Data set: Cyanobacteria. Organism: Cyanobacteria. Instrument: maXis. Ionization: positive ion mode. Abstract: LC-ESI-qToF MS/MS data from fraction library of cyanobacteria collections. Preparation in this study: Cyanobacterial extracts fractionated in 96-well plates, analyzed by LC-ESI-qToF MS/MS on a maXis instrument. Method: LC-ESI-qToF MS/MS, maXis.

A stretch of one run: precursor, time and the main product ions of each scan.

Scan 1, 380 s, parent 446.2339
mass = 175.145, 188.082, 252.096, 312.875, 316.926, 334.268, 337.142, 365.143, 367.886, 388.135, 404.735, 408.166, 420.180, 426.279, 443.298, 444.285
Abund = 69, 76, 82, 64, 100, 95, 82, 71, 76, 89, 95, 67, 64, 64, 73, 73

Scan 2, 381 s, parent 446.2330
mass = 145.014, 173.885, 247.190, 249.754, 306.159, 334.272, 346.392, 420.114, 420.180, 421.662, 421.985, 432.235, 443.290, 444.097
Abund = 55, 57, 54, 59, 70, 57, 53, 57, 63, 55, 59, 53, 100, 56

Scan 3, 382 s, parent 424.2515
mass = 105.070, 168.055, 169.040, 170.051, 171.039, 186.067, 187.065, 188.063, 189.160, 220.934, 288.918, 288.943, 308.181, 392.234, 393.237, 394.233, 395.235, 421.278
Abund = 7, 11, 30, 5, 12, 15, 3, 4, 3, 3, 4, 3, 3, 100, 53, 27, 12, 4

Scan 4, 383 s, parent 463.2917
mass = 126.062, 144.033, 155.062, 156.078, 157.077, 171.063, 178.105, 221.150, 249.116, 329.153, 337.161, 346.785, 365.154, 377.193, 383.303, 419.170, 424.163, 461.093
Abund = 89, 67, 75, 89, 65, 100, 78, 64, 64, 69, 85, 73, 73, 56, 69, 84, 67, 69

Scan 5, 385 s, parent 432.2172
mass = 137.096, 144.897, 150.140, 177.052, 226.949, 267.035, 338.877, 345.138, 345.225, 351.277, 372.175, 376.434, 377.276, 390.138, 398.231, 399.293, 429.252, 429.319
Abund = 30, 25, 34, 32, 100, 31, 28, 30, 37, 27, 26, 35, 26, 32, 33, 32, 30, 53

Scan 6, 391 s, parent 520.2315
mass = 115.080, 228.919, 243.102, 292.847, 396.172, 401.255, 405.084, 408.898, 428.758, 436.429, 461.302, 479.541, 481.190, 481.246, 485.303, 508.492, 518.341, 518.377
Abund = 90, 94, 66, 66, 76, 59, 100, 59, 74, 65, 74, 62, 62, 94, 59, 90, 63, 63

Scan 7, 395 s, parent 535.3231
mass = 135.009, 226.954, 238.159, 282.235, 311.244, 318.197, 330.915, 332.225, 333.227, 345.959, 350.223, 408.183, 429.716, 492.260, 513.252, 520.460, 528.675, 532.390
Abund = 41, 37, 55, 36, 37, 34, 43, 38, 43, 53, 100, 39, 36, 37, 34, 36, 37, 34

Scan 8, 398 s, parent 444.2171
mass = 226.967, 230.119, 243.934, 264.104, 275.119, 304.938, 365.152, 377.228, 383.164, 387.207, 391.102, 392.220, 407.246, 408.247, 411.216, 441.178, 441.272, 441.766
Abund = 36, 46, 39, 34, 40, 36, 43, 36, 36, 39, 38, 45, 100, 82, 34, 35, 80, 65

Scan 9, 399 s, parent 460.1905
mass = 132.972, 150.976, 199.092, 283.083, 315.186, 329.240, 360.163, 389.211, 401.140, 407.025, 416.220, 417.183, 433.191, 455.172, 456.204, 457.327, 458.289, 458.443
Abund = 68, 68, 81, 79, 77, 68, 66, 83, 72, 91, 98, 100, 87, 75, 79, 75, 85, 74

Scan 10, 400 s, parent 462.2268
mass = 189.187, 207.145, 226.944, 255.957, 257.124, 327.923, 331.835, 339.302, 365.150, 372.244, 393.210, 397.829, 424.225, 431.665, 437.690, 452.246, 460.204, 460.267
Abund = 45, 43, 38, 42, 46, 41, 41, 38, 41, 37, 41, 52, 38, 49, 45, 52, 100, 43

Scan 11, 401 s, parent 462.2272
mass = 131.049, 188.099, 221.135, 226.058, 279.151, 281.197, 308.903, 310.865, 311.170, 323.219, 373.166, 375.932, 424.188, 426.263, 432.194, 436.163, 459.312, 460.202
Abund = 41, 33, 48, 33, 39, 39, 36, 35, 39, 32, 47, 38, 34, 52, 32, 40, 32, 100

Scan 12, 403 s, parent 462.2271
mass = 149.064, 184.002, 203.026, 264.138, 264.993, 268.181, 295.061, 327.945, 332.916, 333.025, 338.173, 347.879, 377.268, 402.184, 409.180, 450.677, 459.257, 460.197
Abund = 100, 76, 86, 81, 65, 86, 73, 70, 78, 65, 65, 70, 71, 68, 75, 70, 67, 98
